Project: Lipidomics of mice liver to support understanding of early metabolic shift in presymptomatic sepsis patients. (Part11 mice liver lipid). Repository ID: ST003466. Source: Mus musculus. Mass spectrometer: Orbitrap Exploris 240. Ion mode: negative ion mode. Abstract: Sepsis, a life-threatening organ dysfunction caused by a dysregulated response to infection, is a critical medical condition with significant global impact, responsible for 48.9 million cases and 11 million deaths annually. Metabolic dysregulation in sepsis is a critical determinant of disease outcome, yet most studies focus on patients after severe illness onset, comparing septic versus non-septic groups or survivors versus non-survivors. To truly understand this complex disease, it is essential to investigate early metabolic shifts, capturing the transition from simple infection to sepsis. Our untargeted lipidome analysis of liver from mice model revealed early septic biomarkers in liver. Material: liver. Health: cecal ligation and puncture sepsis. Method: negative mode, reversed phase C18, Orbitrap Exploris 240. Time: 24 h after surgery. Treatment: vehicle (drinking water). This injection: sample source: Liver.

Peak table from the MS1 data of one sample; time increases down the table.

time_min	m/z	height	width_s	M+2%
2.15	459.291	1.8e5	5	-
2.15	265.148	1.7e5	4	-
2.15	310.870	1.7e5	8	-
2.15	604.150	1.6e5	4	-
2.15	322.887	1.6e5	8	-
2.15	542.179	1.4e5	5	-
2.15	672.137	1.3e5	5	-
2.15	412.192	1.3e5	5	-
2.15	643.184	1.2e5	5	-
2.15	343.994	1.2e5	7	-
2.15	584.284	1.1e5	5	-
2.15	293.179	1.1e5	5	-
2.15	491.155	1.0e5	5	-
2.15	735.520	1.0e5	3	-
2.15	621.056	8.7e4	3	-
2.15	486.881	8.7e4	17	-
2.15	508.815	8.5e4	6	-
2.15	488.155	8.3e4	7	-
2.15	576.802	8.1e4	5	-
2.15	305.216	7.9e4	5	-
2.15	755.507	7.8e4	5	-
2.15	706.821	7.4e4	9	-
2.16	464.163	4.7e5	6	29
2.16	429.266	2.1e5	5	-
2.16	731.507	2.0e5	5	-
2.16	378.858	1.2e5	9	-
2.16	309.174	1.0e5	3	-
2.16	446.845	1.0e5	7	-
2.16	501.154	9.5e4	5	-
2.16	586.820	9.3e4	18	-
2.16	226.966	8.4e4	6	-
2.16	520.832	8.2e4	12	-
2.16	475.160	7.5e4	3	-
2.16	390.873	7.5e4	7	-
2.17	323.885	8.5e4	17	-
2.17	356.924	8.0e4	6	-
2.17	204.957	7.6e4	15	-
2.19	455.137	3.8e5	7	-
2.19	497.156	7.7e4	5	-
2.20	492.108	4.9e5	5	-
2.20	521.082	3.5e5	3	32
2.20	437.099	1.0e5	3	-
2.20	439.096	8.7e4	4	-
2.20	703.473	8.3e4	3	-
2.20	631.136	8.3e4	4	-
2.21	465.207	3.9e5	4	-
2.21	515.190	3.4e5	3	-
2.21	432.161	3.1e5	3	-
2.21	635.076	2.0e5	3	-
2.21	557.059	1.9e5	3	74
2.21	437.212	1.7e5	4	-
2.21	403.158	1.4e5	3	-
2.21	563.148	1.2e5	4	-
2.21	433.191	1.2e5	4	-
2.21	524.084	8.3e4	3	-
2.21	557.236	7.6e4	3	-
2.22	637.049	2.4e5	4	36
2.22	464.074	2.1e5	4	98
2.22	474.103	1.8e5	3	-
2.22	476.100	1.2e5	3	-
2.22	422.132	1.1e5	3	-
2.22	404.164	8.6e4	3	-
2.23	623.090	7.5e4	3	-
2.24	252.997	1.0e5	7	-
2.24	591.118	8.6e4	3	-
2.25	671.099	2.5e5	5	46
2.25	787.066	2.0e5	3	55
2.25	313.238	1.3e5	4	-
2.26	683.058	8.8e4	4	-
2.27	653.080	1.1e5	3	-
2.29	217.866	9.8e4	40	-
2.30	254.957	1.1e5	6	-
2.31	255.770	7.5e4	6	-
2.32	632.817	1.5e5	3	-
2.32	234.761	8.6e4	7	-
2.33	608.987	5.0e5	3	58
2.33	591.137	4.1e5	3	-
2.33	645.072	2.5e5	3	-
2.33	590.063	2.4e5	3	-
2.33	594.014	2.3e5	4	-
2.33	619.015	2.2e5	3	-
2.33	583.985	2.0e5	2	-
2.33	593.097	1.7e5	3	-
2.33	201.071	1.5e5	5	-
2.33	545.039	1.4e5	4	-
2.33	230.766	8.7e4	9	-
2.33	464.315	7.7e4	5	-
2.34	501.087	4.4e5	5	-
2.34	203.074	2.8e5	4	-
2.34	621.092	2.6e5	3	-
2.34	533.118	2.5e5	5	-
2.34	645.992	2.4e5	3	77
2.34	544.038	2.1e5	3	-
2.34	205.840	1.9e5	9	-
2.34	633.000	1.9e5	3	-
2.34	978.151	1.9e5	3	-
2.34	635.001	1.8e5	5	76
2.34	227.494	1.6e5	4	-
2.34	631.999	1.5e5	4	-
2.34	305.917	8.7e4	13	-
2.34	417.071	7.9e4	4	-
2.35	923.239	3.5e5	3	93
2.35	551.012	1.7e5	5	-
2.35	534.119	1.6e5	5	-
2.35	421.226	1.0e5	6	-
2.35	656.020	9.4e4	5	-
2.35	209.834	9.3e4	36	-
2.35	310.858	8.6e4	6	-
2.35	229.874	8.5e4	40	-
2.36	408.161	3.5e5	4	-
2.36	379.158	2.8e5	3	-
2.36	389.076	2.3e5	4	-
2.36	413.213	8.2e4	3	-
2.37	440.074	4.0e5	4	96
2.37	491.190	3.0e5	3	-
2.37	398.132	1.7e5	3	-
2.37	441.207	1.4e5	3	-
2.37	450.103	1.1e5	4	-
2.37	279.233	1.0e5	3	-
2.37	421.138	9.7e4	3	-
2.38	671.099	2.3e5	3	-
2.38	717.105	1.4e5	3	-
2.40	785.092	9.8e4	3	-
2.41	595.095	2.0e5	3	31
2.41	642.015	1.6e5	3	-
2.41	631.985	1.5e5	3	85
2.41	787.066	1.5e5	3	53
2.41	670.028	1.4e5	4	76
2.41	644.012	8.1e4	3	-
2.41	659.999	7.5e4	3	94
2.51	419.180	1.1e5	4	-
2.53	207.837	1.8e5	39	-
2.58	607.059	1.7e5	3	24
2.63	234.761	8.3e4	30	-
2.64	204.974	1.8e5	31	-
2.66	252.997	1.1e5	32	-
2.67	465.304	4.0e5	5	-
2.67	568.158	1.3e5	4	84
2.67	569.291	7.9e4	4	-
2.68	578.187	9.5e4	4	62
2.73	341.049	3.5e5	42	-
2.77	419.180	1.0e5	4	-
2.78	215.868	1.4e5	41	-
2.78	596.393	1.0e5	4	-
2.79	221.842	2.6e5	30	-
2.79	651.104	2.0e5	5	36
2.79	254.957	1.3e5	31	-
2.80	219.845	3.6e5	33	-
2.80	255.822	1.2e5	39	-
2.81	228.960	1.6e5	33	-
2.81	257.819	1.0e5	30	-
2.81	502.138	7.4e4	30	-
2.86	232.764	1.2e5	40	-
2.88	294.885	2.4e5	22	-
2.89	793.109	5.0e5	7	-
2.89	738.101	3.4e5	7	54
2.89	201.071	2.8e5	5	-
2.89	804.058	1.8e5	5	-
2.89	739.174	1.7e5	5	-
2.89	323.885	1.1e5	12	-
2.89	812.033	1.1e5	5	-
2.89	564.829	8.9e4	8	-
2.89	592.838	8.7e4	7	-
2.90	769.128	4.3e5	6	45
2.90	681.156	3.5e5	3	27
2.90	388.097	3.4e5	3	-
2.90	203.074	3.1e5	4	-
2.90	672.150	1.7e5	5	-
2.90	709.079	1.7e5	3	-
2.90	774.990	1.6e5	5	-
2.90	781.035	1.6e5	6	-
2.90	227.492	1.4e5	5	-
2.90	726.079	1.4e5	3	-
2.90	881.083	1.2e5	4	-
2.90	689.137	1.1e5	3	-
2.90	255.770	9.0e4	9	-
2.90	308.907	8.6e4	44	-
2.90	390.873	8.4e4	7	-
2.91	699.124	5.0e5	5	29
2.91	771.993	4.9e5	6	48
2.91	794.031	4.7e5	5	64
2.91	697.127	4.3e5	5	-
2.91	741.135	3.4e5	5	54
2.91	767.053	2.7e5	6	38
2.91	240.059	2.3e5	3	-
2.91	742.051	2.1e5	5	-
2.91	249.978	2.0e5	5	-
2.91	241.057	1.8e5	4	-
2.91	732.022	1.8e5	6	-
2.91	635.151	1.4e5	4	-
2.91	798.025	1.4e5	5	-
2.91	755.041	1.2e5	4	-
2.91	715.093	1.0e5	7	-
2.91	771.036	1.0e5	5	-
2.92	769.996	4.1e5	5	-
2.92	794.109	3.1e5	7	-
2.92	586.820	2.1e5	4	-
2.92	783.037	1.6e5	5	-
2.92	699.050	1.3e5	4	-
2.92	430.860	1.2e5	7	-
